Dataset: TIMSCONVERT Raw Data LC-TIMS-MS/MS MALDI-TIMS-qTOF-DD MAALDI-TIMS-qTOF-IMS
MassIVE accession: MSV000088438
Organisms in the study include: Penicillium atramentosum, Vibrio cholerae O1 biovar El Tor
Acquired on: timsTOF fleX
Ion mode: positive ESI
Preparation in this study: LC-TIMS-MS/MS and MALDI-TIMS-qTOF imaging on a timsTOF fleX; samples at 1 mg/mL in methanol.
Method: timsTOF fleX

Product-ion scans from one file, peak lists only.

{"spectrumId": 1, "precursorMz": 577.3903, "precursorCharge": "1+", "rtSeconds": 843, "productMz": [577.3955, 577.3917, 315.1773, 508.1968, 447.2585, 559.3875, 341.0576, 341.1481, 233.1928, 575.4113, 128.9557], "intensity": [100, 46, 7, 7, 7, 6, 6, 5, 5, 4, 3]}

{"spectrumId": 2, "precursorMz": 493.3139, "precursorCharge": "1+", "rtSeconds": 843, "productMz": [493.3167, 493.3132, 493.3202, 493.3097, 425.2158, 407.1443, 101.0597, 127.0355, 423.2174, 125.0220, 196.9892, 98.0357, 491.3531, 200.1066, 425.1800, 425.1897, 325.1469, 426.2200, 488.0485, 491.3637, 425.2875], "intensity": [100, 64, 47, 14, 13, 5, 5, 5, 5, 5, 5, 5, 4, 4, 4, 4, 2, 2, 2, 2, 1]}

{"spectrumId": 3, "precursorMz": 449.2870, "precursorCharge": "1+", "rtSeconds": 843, "productMz": [449.2894, 449.2928, 449.2860, 125.0591, 101.0597, 112.0507, 381.1120, 127.0355, 418.1805, 129.0939, 211.1825, 192.1159, 383.1848, 447.1616, 161.0122, 381.1583, 127.0409, 315.1128, 96.0524, 413.2477], "intensity": [100, 66, 16, 8, 7, 7, 6, 5, 5, 5, 5, 5, 4, 3, 3, 3, 2, 1, 1, 1]}

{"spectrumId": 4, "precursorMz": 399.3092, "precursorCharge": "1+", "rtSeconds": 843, "productMz": [399.3097, 399.3128, 399.3065, 357.1482, 341.2677, 271.1564, 143.0870, 277.2218, 357.1511, 315.1969, 156.1409], "intensity": [100, 37, 19, 8, 8, 7, 7, 7, 6, 6, 5]}

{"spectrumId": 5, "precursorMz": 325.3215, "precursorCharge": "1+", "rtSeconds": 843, "productMz": [325.3208, 325.3236, 282.2833, 124.1225, 255.2376, 125.1351, 308.2581, 267.2930], "intensity": [100, 71, 50, 47, 40, 37, 35, 22]}

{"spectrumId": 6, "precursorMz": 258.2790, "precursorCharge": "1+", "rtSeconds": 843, "productMz": [258.2812, 258.2787, 241.2831, 175.0367], "intensity": [100, 45, 2, 1]}

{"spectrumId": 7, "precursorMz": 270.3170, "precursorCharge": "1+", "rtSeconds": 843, "productMz": [270.3191, 270.3165, 186.2238, 186.2259], "intensity": [100, 29, 2, 1]}

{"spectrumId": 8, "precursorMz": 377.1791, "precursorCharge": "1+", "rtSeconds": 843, "productMz": [377.1796, 377.1826, 165.0151, 160.0392, 175.0367, 175.0346, 288.1116, 245.0064, 303.1467, 310.8410, 330.0378, 158.9654, 262.8677, 158.9635], "intensity": [100, 25, 8, 6, 6, 5, 5, 4, 3, 3, 2, 2, 1, 1]}

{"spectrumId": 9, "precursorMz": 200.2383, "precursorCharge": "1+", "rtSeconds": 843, "productMz": [200.2407, 200.2385, 116.1439, 116.1456, 116.1422, 116.1473], "intensity": [100, 72, 5, 5, 1, 1]}

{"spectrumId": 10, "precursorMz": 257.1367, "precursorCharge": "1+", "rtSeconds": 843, "productMz": [257.1371, 257.1397, 126.9750, 188.0331, 197.0181, 197.1179, 238.0709], "intensity": [100, 46, 13, 8, 8, 8, 2]}

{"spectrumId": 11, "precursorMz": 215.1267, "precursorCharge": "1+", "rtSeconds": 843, "productMz": [215.1277, 215.1300, 215.1253, 215.1230, 116.0486, 184.0993, 187.1219, 116.9817], "intensity": [100, 57, 23, 13, 12, 8, 3, 1]}

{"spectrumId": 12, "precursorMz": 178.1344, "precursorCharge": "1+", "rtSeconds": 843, "productMz": [178.1383, 178.1340, 178.1361, 135.0999, 108.0818, 124.1031, 121.0797, 135.0925, 162.0385, 124.0996, 134.1025, 176.1213, 120.0819], "intensity": [100, 49, 49, 18, 13, 13, 13, 12, 12, 12, 12, 4, 2]}

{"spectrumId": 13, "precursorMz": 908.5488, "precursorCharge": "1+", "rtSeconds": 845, "productMz": [133.0888, 105.0719, 121.0675, 908.5532, 123.9430, 105.0687, 158.9654, 223.1181, 112.8971, 245.1028, 906.4633, 129.0723, 906.6155, 908.5484, 727.5085, 908.5579, 117.0928, 593.3538, 107.9669, 379.9190], "intensity": [100, 96, 40, 39, 35, 33, 29, 24, 24, 23, 20, 18, 18, 11, 10, 10, 9, 9, 5, 4]}

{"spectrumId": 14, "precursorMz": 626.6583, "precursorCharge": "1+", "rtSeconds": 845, "productMz": [626.6626, 626.6547, 626.6587, 626.6666, 296.3344], "intensity": [100, 53, 45, 36, 5]}

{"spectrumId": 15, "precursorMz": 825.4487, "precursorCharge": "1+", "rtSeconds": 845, "productMz": [825.4590, 825.4454, 825.4545, 825.4500, 199.0974, 120.0455, 823.5487, 757.4812, 725.4641, 779.4630, 823.5396, 155.0744], "intensity": [100, 36, 30, 28, 15, 12, 11, 10, 7, 7, 6, 4]}

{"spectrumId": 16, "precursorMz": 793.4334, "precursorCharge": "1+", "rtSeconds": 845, "productMz": [793.4402, 793.4224, 792.9996, 793.8899], "intensity": [100, 27, 8, 4]}

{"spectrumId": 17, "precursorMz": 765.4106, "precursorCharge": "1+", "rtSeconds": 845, "productMz": [765.4219, 518.9690, 706.3403], "intensity": [100, 7, 7]}

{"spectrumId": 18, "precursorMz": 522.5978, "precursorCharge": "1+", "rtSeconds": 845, "productMz": [522.6005, 522.5933, 298.3563], "intensity": [100, 56, 10]}

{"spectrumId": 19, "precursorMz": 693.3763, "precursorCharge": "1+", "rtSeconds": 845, "productMz": [693.3807, 155.0607, 693.3766, 693.3683, 112.0524, 156.0797, 111.0426, 569.3584, 112.0507, 691.4181, 540.2645], "intensity": [100, 42, 42, 38, 36, 36, 24, 23, 21, 21, 7]}

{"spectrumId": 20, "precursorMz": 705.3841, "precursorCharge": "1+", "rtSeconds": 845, "productMz": [705.3873, 705.3831, 705.3789, 705.3915, 705.3747, 503.1649, 703.3574, 577.3575, 97.0648, 158.9694, 619.3105, 580.1746, 699.4276, 587.4598, 570.1619, 402.9049], "intensity": [100, 71, 42, 26, 13, 11, 10, 9, 8, 8, 7, 7, 5, 4, 3, 2]}

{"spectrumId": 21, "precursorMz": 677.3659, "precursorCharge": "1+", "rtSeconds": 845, "productMz": [677.3705, 677.3665, 677.3624, 677.3747, 677.3582, 609.3502, 609.3307, 609.3347, 610.3453, 609.3268, 223.0756, 156.0777, 127.0409, 609.3463, 611.3921, 641.2689, 608.2702, 675.4553, 609.3151, 675.3814, 675.0652, 171.0662, 518.2636, 611.3530, 675.4759, 541.2419, 610.3376, 609.3541], "intensity": [100, 57, 28, 28, 16, 11, 9, 9, 8, 8, 7, 7, 6, 6, 6, 5, 5, 5, 5, 4, 4, 4, 4, 4, 4, 3, 3, 3]}

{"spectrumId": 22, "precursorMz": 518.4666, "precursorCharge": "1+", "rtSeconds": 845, "productMz": [518.4687, 518.4723, 95.0868, 154.1234, 211.1825, 198.1509, 198.1554, 309.3050, 349.2632, 154.1274, 516.4449], "intensity": [100, 28, 8, 7, 7, 7, 7, 5, 5, 4, 2]}

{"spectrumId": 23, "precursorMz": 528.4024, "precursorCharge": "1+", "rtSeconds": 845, "productMz": [130.1608, 131.1652, 95.0344, 528.4037, 132.1643, 399.2497, 130.8884], "intensity": [100, 20, 9, 7, 4, 4, 3]}

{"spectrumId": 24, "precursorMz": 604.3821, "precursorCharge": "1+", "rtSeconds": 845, "productMz": [177.1315, 263.1676, 604.3868, 207.1032, 475.2308, 163.0802, 531.3029, 475.2411, 602.3915, 264.1786, 121.0658, 475.2136, 178.1340, 404.2129, 475.2928, 163.0761, 264.1657, 189.0942, 133.0888, 469.1700, 469.1220, 585.4240], "intensity": [100, 71, 70, 46, 32, 28, 25, 23, 21, 19, 19, 19, 18, 18, 18, 18, 17, 16, 14, 14, 13, 12]}

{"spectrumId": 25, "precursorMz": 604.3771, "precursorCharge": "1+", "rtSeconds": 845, "productMz": [177.1315, 207.1055, 604.3829, 121.0658, 531.2919, 263.1650, 177.1273, 163.0782, 263.1701, 476.2372, 475.2343, 301.1278, 121.0675, 208.1073, 163.0822, 602.3295, 105.0347, 504.9957, 601.3913, 531.3102, 207.1032, 263.1676, 604.3790, 468.1642, 531.3211, 207.1100, 475.2446, 395.2433], "intensity": [100, 96, 90, 63, 59, 56, 47, 39, 38, 37, 34, 33, 30, 29, 28, 28, 27, 27, 27, 27, 25, 25, 25, 25, 25, 24, 24, 23]}

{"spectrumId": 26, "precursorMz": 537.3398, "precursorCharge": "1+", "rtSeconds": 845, "productMz": [537.3446, 537.3409, 537.3373, 425.2125, 143.1078], "intensity": [100, 71, 35, 7, 6]}

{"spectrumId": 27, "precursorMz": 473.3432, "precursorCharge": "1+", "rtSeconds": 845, "productMz": [473.3483, 473.3414, 400.2575, 98.9201], "intensity": [100, 24, 21, 17]}

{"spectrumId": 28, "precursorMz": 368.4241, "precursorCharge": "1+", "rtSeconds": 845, "productMz": [368.4259, 368.4290, 368.4229, 367.3439, 368.3956, 368.3895, 368.1287, 368.8568, 368.2925], "intensity": [100, 81, 33, 4, 3, 2, 2, 1, 1]}

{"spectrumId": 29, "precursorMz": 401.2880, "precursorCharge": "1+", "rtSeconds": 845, "productMz": [401.2920, 401.2889, 401.2857, 401.2825, 98.9861, 131.0892], "intensity": [100, 51, 22, 14, 7, 5]}

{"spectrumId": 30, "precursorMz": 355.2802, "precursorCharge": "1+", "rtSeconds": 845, "productMz": [355.2841, 355.2811, 355.2781, 292.2707, 96.0833, 145.0940, 160.1171, 311.3120, 315.0847, 336.3288, 306.0066, 211.1825], "intensity": [100, 64, 37, 9, 9, 9, 8, 8, 7, 7, 5, 4]}

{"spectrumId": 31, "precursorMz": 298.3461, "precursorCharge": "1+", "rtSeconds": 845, "productMz": [298.3481, 298.3454, 280.2717, 198.2221, 186.2259, 157.1357, 184.2236, 186.2195], "intensity": [100, 47, 11, 9, 7, 6, 3, 2]}

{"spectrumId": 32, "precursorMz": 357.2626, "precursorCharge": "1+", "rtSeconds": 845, "productMz": [357.2646, 357.2617, 357.2676, 357.2587, 258.2787], "intensity": [100, 41, 35, 13, 5]}

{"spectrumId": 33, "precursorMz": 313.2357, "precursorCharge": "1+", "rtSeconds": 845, "productMz": [313.2361, 313.2389, 313.2333, 297.1402, 107.0885], "intensity": [100, 67, 28, 7, 4]}

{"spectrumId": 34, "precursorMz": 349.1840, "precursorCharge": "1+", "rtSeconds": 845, "productMz": [349.1864, 349.1835, 152.9896, 126.9768, 129.9896, 231.0212, 282.9793], "intensity": [100, 40, 8, 8, 6, 4, 4]}

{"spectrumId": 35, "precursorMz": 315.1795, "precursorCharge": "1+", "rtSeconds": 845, "productMz": [315.1801, 315.1829, 315.1773, 161.0202, 254.0927, 274.1807, 111.0843, 177.9232, 269.1408, 298.0425], "intensity": [100, 35, 27, 10, 9, 9, 7, 6, 3, 3]}

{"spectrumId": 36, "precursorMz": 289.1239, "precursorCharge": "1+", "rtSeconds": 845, "productMz": [289.1264, 223.0213], "intensity": [100, 48]}

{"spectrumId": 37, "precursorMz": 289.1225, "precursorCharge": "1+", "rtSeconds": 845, "productMz": [289.1264, 289.1237, 126.9750, 259.1175], "intensity": [100, 58, 11, 4]}

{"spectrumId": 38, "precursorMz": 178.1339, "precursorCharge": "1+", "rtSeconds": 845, "productMz": [178.1361, 178.1340, 122.0886, 176.1192, 108.0851, 135.0999, 120.1061, 107.0869, 120.0819, 109.0781, 117.0603, 135.0136], "intensity": [100, 37, 17, 17, 16, 16, 14, 13, 12, 11, 10, 8]}

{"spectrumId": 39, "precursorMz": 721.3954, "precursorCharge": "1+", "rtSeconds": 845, "productMz": [721.4007, 656.3024, 112.0507, 653.4030, 719.3860, 637.1337], "intensity": [100, 12, 11, 10, 9, 7]}

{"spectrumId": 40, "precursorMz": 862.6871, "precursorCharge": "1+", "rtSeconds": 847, "productMz": [200.2407, 200.2385, 200.2430, 201.2415, 200.2363, 201.2438, 201.2460], "intensity": [100, 86, 36, 26, 23, 13, 8]}

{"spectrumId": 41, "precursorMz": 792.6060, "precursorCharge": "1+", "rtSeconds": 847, "productMz": [130.1608, 130.1626, 130.1590, 792.6169, 792.6080, 792.6125, 128.1458, 128.1440, 131.1633, 129.1029, 128.1476], "intensity": [100, 78, 25, 8, 8, 8, 7, 4, 4, 3, 3]}

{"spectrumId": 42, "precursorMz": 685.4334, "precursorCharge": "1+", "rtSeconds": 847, "productMz": [685.4391, 685.4433, 685.4350, 523.4714, 268.2032, 641.7532, 185.0847, 510.3507], "intensity": [100, 34, 28, 3, 2, 1, 1, 1]}

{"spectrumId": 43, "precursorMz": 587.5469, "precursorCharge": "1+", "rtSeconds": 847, "productMz": [587.5518, 587.5479, 587.5556, 130.1590, 118.1245, 504.5164, 385.1795], "intensity": [100, 57, 41, 27, 9, 8, 4]}

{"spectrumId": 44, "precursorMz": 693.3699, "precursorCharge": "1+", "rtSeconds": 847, "productMz": [693.3766, 693.3724, 691.4014, 130.0635, 142.0624, 141.0565, 226.1402, 537.3740, 121.0623, 693.3641, 640.2888, 691.4264, 112.0524, 493.1202, 171.0682, 609.3386, 688.5208, 471.2294, 668.4547, 567.3391, 673.3501, 127.0373, 555.1199, 691.2934, 133.0870, 156.0797, 488.0904, 622.4015], "intensity": [100, 74, 23, 19, 16, 15, 14, 13, 13, 13, 13, 13, 13, 12, 12, 12, 11, 11, 11, 11, 10, 10, 10, 9, 9, 9, 9, 9]}

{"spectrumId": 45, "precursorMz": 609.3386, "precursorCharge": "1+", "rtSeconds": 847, "productMz": [609.3424, 609.3463, 609.3112, 609.3776, 608.3364], "intensity": [100, 19, 1, 1, 1]}

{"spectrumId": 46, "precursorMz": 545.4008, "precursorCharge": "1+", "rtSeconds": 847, "productMz": [545.4042, 545.4006, 545.4079, 545.3969, 207.1396, 146.1237, 133.0833, 146.1180, 343.1533, 529.3813, 530.3890, 209.1207, 498.3168, 526.4078, 529.3705, 423.3149], "intensity": [100, 48, 35, 21, 16, 15, 14, 14, 10, 10, 9, 8, 2, 2, 2, 2]}

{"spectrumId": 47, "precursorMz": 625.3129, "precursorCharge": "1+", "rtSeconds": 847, "productMz": [625.3184, 625.3144, 625.3104, 625.3065, 623.3717, 489.1593, 555.2466, 623.3125, 505.0525], "intensity": [100, 30, 27, 16, 3, 3, 3, 3, 2]}

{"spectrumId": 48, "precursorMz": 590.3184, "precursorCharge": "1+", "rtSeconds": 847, "productMz": [590.3245, 590.3129, 142.0624, 590.3206, 105.0703, 102.0918, 127.0391, 287.1441, 385.1950, 245.0806, 128.0421, 104.9958, 111.0460, 246.1802, 141.0565, 140.0841, 453.1800, 97.0290, 95.0483, 155.0666, 423.1263, 441.2565, 590.3168, 523.2365, 553.2042, 588.2951, 588.6210, 531.2737], "intensity": [100, 73, 67, 64, 52, 42, 42, 39, 39, 38, 37, 36, 34, 31, 31, 30, 29, 28, 26, 26, 25, 25, 21, 18, 15, 14, 6, 5]}

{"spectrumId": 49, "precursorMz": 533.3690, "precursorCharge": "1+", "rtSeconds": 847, "productMz": [533.3665, 533.3702, 533.3629, 533.3738, 489.2991, 531.3393, 398.1831, 531.3502, 447.1683, 531.3976, 476.1786, 517.3718], "intensity": [100, 94, 39, 36, 9, 8, 7, 6, 6, 6, 2, 1]}

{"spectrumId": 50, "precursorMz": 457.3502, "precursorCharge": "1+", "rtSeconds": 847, "productMz": [457.3542, 457.3474, 457.3508, 457.3441, 389.2437, 395.3125, 315.1801, 102.1285, 399.2560, 403.3238, 399.2149, 399.2212], "intensity": [100, 41, 21, 18, 10, 8, 7, 7, 6, 6, 2, 1]}

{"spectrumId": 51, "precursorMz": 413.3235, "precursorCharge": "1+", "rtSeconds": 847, "productMz": [413.3279, 371.1639, 372.1784, 234.1301, 121.0658, 271.1616, 375.7293], "intensity": [100, 16, 12, 10, 9, 8, 5]}
